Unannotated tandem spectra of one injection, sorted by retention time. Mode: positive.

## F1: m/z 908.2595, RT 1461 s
149.0453|65
221.0851|66
225.0437|56
239.0958|60
299.0627|61
355.0709|100
356.0717|48
357.0692|57
359.0295|96
361.0272|52

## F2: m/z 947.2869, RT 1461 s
257.2657|35
487.4095|100
635.1044|33
640.5155|12
681.7036|22
860.7012|62
929.5903|13

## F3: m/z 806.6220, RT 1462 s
184.0880|12
262.2637|8
264.3211|33
278.2203|13
626.5638|100
628.6939|22
644.6788|36
665.8152|21
683.5729|9
763.5676|70

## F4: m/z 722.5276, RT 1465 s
315.2440|6
455.1539|5
555.2258|6
581.3539|30
582.2886|39
594.3418|8
595.3715|51
596.4382|100
704.5302|8
705.4458|21

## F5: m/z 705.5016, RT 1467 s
453.2100|11
579.4300|100
580.0575|46

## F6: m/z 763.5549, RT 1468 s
184.1167|20
283.2401|27
341.3021|23
342.0884|26
444.4057|34
508.1244|19
578.6370|39
596.4076|23
622.7368|100
638.0933|21

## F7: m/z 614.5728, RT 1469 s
105.0699|100
111.9928|48
115.9127|42
131.0857|76
133.0862|81
146.0611|49
183.1809|46
184.0712|52
568.8970|48

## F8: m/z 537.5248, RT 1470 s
99.1039|16
113.1454|11
127.1566|18
155.1222|24
169.1967|20
225.1795|40
239.3042|19
263.2341|33
281.2039|100
297.3009|43

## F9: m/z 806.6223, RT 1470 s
184.1459|63
185.1366|74
626.6838|94
644.8687|77
681.8148|100
682.8403|98
750.3889|61
763.7642|77
788.9356|97
806.6193|89

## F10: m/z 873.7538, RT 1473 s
184.0740|100
185.0779|28
186.0788|21

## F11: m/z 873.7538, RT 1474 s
184.0182|100
185.1426|60
540.3654|9
688.7886|46
704.4363|9
743.4903|13
752.6468|22
812.5250|12
815.7089|18
853.6958|13

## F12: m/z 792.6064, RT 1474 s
184.0755|27
294.3336|49
365.2969|31
419.2390|44
440.7627|49
606.4261|44
607.5810|100
683.6619|27
705.5964|66
784.0767|27

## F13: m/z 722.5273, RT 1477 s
470.2333|6
580.5714|9
581.5047|30
582.4111|42
594.2040|10
595.4269|53
596.3585|100
662.6299|13
704.1178|12
705.3434|23

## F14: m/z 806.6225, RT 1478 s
330.6698|18
448.8027|11
519.3033|11
621.8895|35
632.6846|11
664.8246|34
665.7234|100
682.6976|15
788.2362|13
789.1782|13

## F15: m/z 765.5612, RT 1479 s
230.1666|10
314.8818|12
325.8946|13
345.3298|16
460.3832|15
481.2977|10
706.0875|38
706.6962|100
721.0754|17
748.6385|29

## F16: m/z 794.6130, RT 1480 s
264.1997|62
614.5630|100
616.6219|17
632.5696|38
764.4605|4

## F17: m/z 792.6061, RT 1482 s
263.8545|23
284.2826|8
377.2424|38
469.3896|14
605.9506|10
607.6399|100
614.6778|21
616.7743|18
651.6118|31
705.4496|65

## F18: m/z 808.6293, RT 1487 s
448.4362|70
525.1182|49
628.6478|49
639.5251|44
678.7252|41
684.5845|74
720.6517|100
721.5861|68
763.5316|56
790.4752|41

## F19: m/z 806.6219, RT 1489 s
235.0124|11
663.8149|17
665.6021|43
670.6776|12
682.8672|16
700.8884|11
701.5017|13
702.4348|100
719.7077|14
789.6670|11

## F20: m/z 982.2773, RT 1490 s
149.0453|92
221.0851|50
225.0438|64
239.0957|54
285.0110|31
299.0626|100
301.0607|32
355.0707|64
359.0297|77
361.0258|33

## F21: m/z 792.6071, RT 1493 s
173.1803|13
379.2568|13
591.5627|18
605.5961|18
607.7023|100
626.5175|23
651.5118|34
719.5097|31
774.4897|25
775.7817|22

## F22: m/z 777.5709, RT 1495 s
233.1161|21
384.1836|15
391.2925|14
392.2319|49
592.5687|100
612.7644|15
707.5470|19
719.4587|35
759.7086|54
760.5088|32

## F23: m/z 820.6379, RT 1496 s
102.1279|11
131.0855|4
184.0738|100
185.0773|32
186.0782|22
262.2541|13
264.2710|4

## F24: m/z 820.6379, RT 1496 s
183.9748|100
185.0217|27
186.1332|12
262.2860|28
635.5694|10
640.5612|58
658.6929|19
801.5851|15
802.7566|24
803.5691|13

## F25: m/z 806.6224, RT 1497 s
233.1721|7
591.5397|9
598.3107|8
665.6255|20
691.6923|8
701.4494|27
702.5278|100
719.5012|11
788.6885|16
789.4531|13

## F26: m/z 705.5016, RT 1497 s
327.0789|23
453.2201|68
579.3613|100
705.5023|74

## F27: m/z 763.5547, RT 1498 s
184.0606|69
283.0948|100
283.9819|54
505.1565|66
506.1755|38
535.2382|35
578.7255|60
596.5589|63
745.5392|93
746.4312|53

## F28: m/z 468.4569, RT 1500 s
328.0827|1
468.4566|100

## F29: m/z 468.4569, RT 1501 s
283.1971|67
327.2105|43
328.1789|71
451.2426|100

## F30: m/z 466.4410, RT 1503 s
465.4293|14
466.3565|6
466.4414|100

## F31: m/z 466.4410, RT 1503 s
327.0172|2
328.2385|1
448.1010|1
449.1953|2
466.4390|100

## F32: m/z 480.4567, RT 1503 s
479.3588|1
479.4448|25
480.3684|6
480.4568|100
480.5793|1

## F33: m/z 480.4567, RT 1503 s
370.3557|65
462.2326|100
463.3387|75

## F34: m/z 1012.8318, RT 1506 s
336.3300|49
397.2537|61
428.2989|47
548.4147|49
581.5308|44
672.5676|86
816.7862|100
845.8619|59
973.7030|56
994.5601|66

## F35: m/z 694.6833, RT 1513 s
185.1866|18
235.1595|20
373.3341|15
512.6826|15
527.5684|14
607.7792|18
618.7650|18
676.5653|60
677.5864|83
694.6909|100

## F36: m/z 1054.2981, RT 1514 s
149.0453|66
221.0851|75
225.0436|66
239.0954|61
281.0521|44
285.0103|50
299.0626|100
355.0714|93
356.0714|55
359.0294|80

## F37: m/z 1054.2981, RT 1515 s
149.0452|59
221.0849|62
225.0434|54
239.0956|56
281.0515|41
285.0104|36
299.0623|87
355.0706|100
359.0294|64
415.0371|36

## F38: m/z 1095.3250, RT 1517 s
241.0817|37
713.6896|55
790.7990|44
798.7888|47
806.5607|44
854.7231|88
856.2452|100
1020.1699|59
1034.8251|91
1078.0125|72

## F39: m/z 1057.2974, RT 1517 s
149.0453|99
221.0847|86
225.0431|74
239.0961|70
299.0627|100
300.0631|49
355.0699|83
356.0713|55
359.0282|58
360.0290|46

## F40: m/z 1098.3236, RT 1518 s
487.4800|92
547.6800|86
605.4091|60
607.0036|55
746.7588|100
787.9096|37
789.5103|64
831.5236|31
978.1084|69
1016.0504|37

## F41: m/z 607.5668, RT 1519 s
137.1273|9
151.1549|6
165.1490|7
179.1029|5
193.1564|5
249.1666|20
267.1784|100
323.2533|4
325.3466|6
607.5724|59

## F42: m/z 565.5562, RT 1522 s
127.1544|31
141.0802|34
155.1442|35
169.1516|35
183.1922|43
239.2958|27
253.1786|63
291.3628|60
297.2868|68
309.2755|100

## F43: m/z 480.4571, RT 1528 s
479.4449|21
480.3687|5
480.4569|100
480.5141|1
480.5579|1
480.5799|1

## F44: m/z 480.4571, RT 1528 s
240.9031|55
463.4288|100

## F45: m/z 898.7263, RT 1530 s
183.9725|65
660.7468|18
678.5026|8
821.8349|8
822.7856|100
839.4769|5
840.6298|56

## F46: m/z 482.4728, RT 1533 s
481.3576|1
481.4606|33
482.3055|1
482.3825|9
482.4724|100
482.5285|2

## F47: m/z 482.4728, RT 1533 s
283.1785|66
464.3265|12
465.4004|100

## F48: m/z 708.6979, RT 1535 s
197.1669|19
541.5695|13
582.3250|100
596.1592|28
632.7348|16
650.6318|67
652.4127|14
670.0972|16
690.7970|14
691.5682|32

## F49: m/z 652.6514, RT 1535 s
485.3458|9
486.4425|6
519.3645|5
634.6163|100
635.6076|18

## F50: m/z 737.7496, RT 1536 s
367.3090|34
440.3667|50
569.7725|33
571.4624|31
607.4547|44
632.7236|65
679.7766|30
702.6350|100
719.6111|34
720.3422|37

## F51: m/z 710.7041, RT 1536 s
249.2122|28
346.3203|29
411.2879|49
442.2179|28
445.3633|43
461.2620|31
561.4932|27
634.7456|37
692.5380|73
693.4958|100

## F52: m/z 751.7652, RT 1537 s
249.0796|54
432.4373|68
447.3738|100
564.7983|48
584.5742|96
610.5082|51
653.5400|61
664.4629|44
733.5571|69
734.5109|67

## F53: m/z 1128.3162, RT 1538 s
149.0452|68
221.0851|70
225.0437|75
239.0958|67
281.0521|38
285.0107|40
299.0625|89
355.0710|100
356.0708|47
359.0295|93

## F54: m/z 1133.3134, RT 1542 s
281.0344|42
342.9717|34
355.0854|63
356.0621|63
357.1050|97
357.9934|46
428.9962|48
430.0061|69
431.0339|100
431.9398|63

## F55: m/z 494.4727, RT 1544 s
493.4608|28
494.3826|4
494.4727|100
494.5240|1
494.5626|1
494.6019|1

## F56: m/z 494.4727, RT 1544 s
439.1256|100
476.4704|14

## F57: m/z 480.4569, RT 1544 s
479.4455|19
480.3696|7
480.4576|100
480.5801|1

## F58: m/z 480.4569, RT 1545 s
462.4163|59
463.2967|100

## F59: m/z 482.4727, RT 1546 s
133.0862|1
482.4731|100

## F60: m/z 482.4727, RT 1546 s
283.1201|86
464.2608|26
465.2784|100

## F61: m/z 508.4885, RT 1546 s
507.3749|1
507.4773|31
508.3991|5
508.4892|100

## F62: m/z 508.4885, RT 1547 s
490.2689|100
491.3850|70

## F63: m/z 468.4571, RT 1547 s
467.4454|17
468.3694|10
468.4571|100
468.5567|1

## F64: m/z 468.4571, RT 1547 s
131.1070|12
283.1568|57
343.1481|32
358.4440|9
368.4152|10
451.4811|100

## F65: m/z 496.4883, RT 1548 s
495.3860|1
495.4769|39
496.3968|8
496.4886|100
496.5978|1
496.6654|1

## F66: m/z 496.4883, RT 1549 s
283.1863|91
439.2938|17
440.2445|100
478.4459|23
479.4095|99

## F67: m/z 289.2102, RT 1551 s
163.1273|12
173.1430|14
185.0550|11
229.0248|37
235.2489|17
243.3060|11
245.2914|33
247.1608|23
271.2599|100
272.0778|13

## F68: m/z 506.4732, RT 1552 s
323.2073|18
388.9958|18
471.3087|15
488.5347|100
489.5028|17
497.9583|22

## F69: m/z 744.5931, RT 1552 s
236.0262|29
247.1516|26
259.1069|30
462.2551|47
474.3817|45
577.5213|40
603.5637|100
714.4978|27
726.6351|67
727.4692|96

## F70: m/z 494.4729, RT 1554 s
493.3761|1
493.4610|26
494.3819|4
494.4730|100
494.5629|2

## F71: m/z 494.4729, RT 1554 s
383.1959|9
439.1667|100
476.4993|17
477.3730|16

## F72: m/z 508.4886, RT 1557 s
507.4762|29
507.5832|1
508.3994|4
508.4881|100
508.5482|1
508.5818|1

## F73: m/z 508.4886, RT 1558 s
405.4543|1
490.4728|1
491.3520|1
508.4861|100

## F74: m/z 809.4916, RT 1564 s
340.0186|19
417.3948|51
435.3218|100
791.2134|4
792.2399|13

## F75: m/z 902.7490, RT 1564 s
184.0076|100
185.0270|29
186.0837|13
505.4301|6
506.2838|8
637.6356|6
717.6227|5
884.6518|9

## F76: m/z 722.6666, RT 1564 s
131.0851|12
343.0566|35
344.0595|27
469.1970|57
470.2013|74
595.3379|28
596.3419|100

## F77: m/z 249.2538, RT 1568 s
118.1229|37
132.1387|100

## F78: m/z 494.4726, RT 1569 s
493.4610|24
494.3841|4
494.4733|100
494.5304|1
494.5632|1
494.6022|1

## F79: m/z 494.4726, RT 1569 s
270.2531|7
439.1802|100

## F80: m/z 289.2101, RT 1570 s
105.1267|25
149.0534|43
179.0833|20
183.1279|51
219.0713|28
229.0658|31
247.3135|30
271.1067|100
272.2787|38
282.1005|21

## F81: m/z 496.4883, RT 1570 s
495.3751|1
495.4770|35
495.5324|1
496.2799|1
496.3974|8
496.4890|100
496.5449|1
496.5963|1

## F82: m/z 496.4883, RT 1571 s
271.3378|10
283.1539|73
439.4634|10
440.3212|44
478.4800|11
479.4444|100

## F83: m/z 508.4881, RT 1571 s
507.4767|28
508.3976|4
508.4886|100
508.5529|1
508.5824|1

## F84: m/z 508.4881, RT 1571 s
490.6399|1
491.5411|1
508.4912|100

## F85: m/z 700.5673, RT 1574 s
173.0930|5
253.2215|15
255.2191|5
383.2120|5
401.4315|6
487.4998|5
553.5571|4
559.5161|5
567.5262|6
683.4113|100

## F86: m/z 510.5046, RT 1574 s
509.3979|1
509.4921|40
509.5542|1
510.4084|9
510.5040|100
510.5678|1
510.5985|1

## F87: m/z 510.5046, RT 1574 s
492.5769|33
493.3651|100

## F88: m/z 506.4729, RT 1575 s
505.4606|23
506.3829|3
506.4727|100
506.5306|1
506.5662|1
506.6125|1

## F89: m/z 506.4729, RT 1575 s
133.0433|31
250.2555|28
268.1591|28
368.2314|34
396.9531|43
488.4828|89
489.4185|100
497.5474|59

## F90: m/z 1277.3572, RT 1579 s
281.0101|59
341.0248|62
342.0278|28
355.0416|100
356.1161|53
429.0900|93
430.1212|26
431.0885|24
503.0856|66
504.0466|31

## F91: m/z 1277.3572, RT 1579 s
281.0614|51
324.8609|20
340.9835|35
341.9250|20
355.0598|100
355.9966|30
429.0250|86
430.1088|38
502.9828|48
504.0626|39

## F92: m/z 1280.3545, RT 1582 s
341.0639|48
355.1358|57
356.2077|40
429.1767|77
430.1951|56
431.1750|100
432.1078|29
503.0109|39
504.2654|34
505.2356|41

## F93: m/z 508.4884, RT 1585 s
507.3918|1
507.4766|27
508.3961|5
508.4886|100
508.5451|2
508.6005|1

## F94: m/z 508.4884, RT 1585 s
490.3213|73
491.5773|100

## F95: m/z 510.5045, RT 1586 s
509.3990|1
509.4923|37
510.4111|9
510.5042|100
510.6154|1

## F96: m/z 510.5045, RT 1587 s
493.5106|100

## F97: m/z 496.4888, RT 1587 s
440.2090|1
496.4884|100

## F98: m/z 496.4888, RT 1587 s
283.1511|77
439.4216|13
440.3263|64
478.3992|19
479.4805|100

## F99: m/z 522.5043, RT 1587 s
521.4045|1
521.4924|34
522.3557|1
522.4156|5
522.5044|100

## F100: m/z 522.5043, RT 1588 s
503.5601|64
504.4923|100
505.4106|78

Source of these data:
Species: Homo sapiens
MS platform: LTQ Orbitrap Velos
Treatment: mock infection
Material: cells
Strain: HEK293T-ACE2
Project: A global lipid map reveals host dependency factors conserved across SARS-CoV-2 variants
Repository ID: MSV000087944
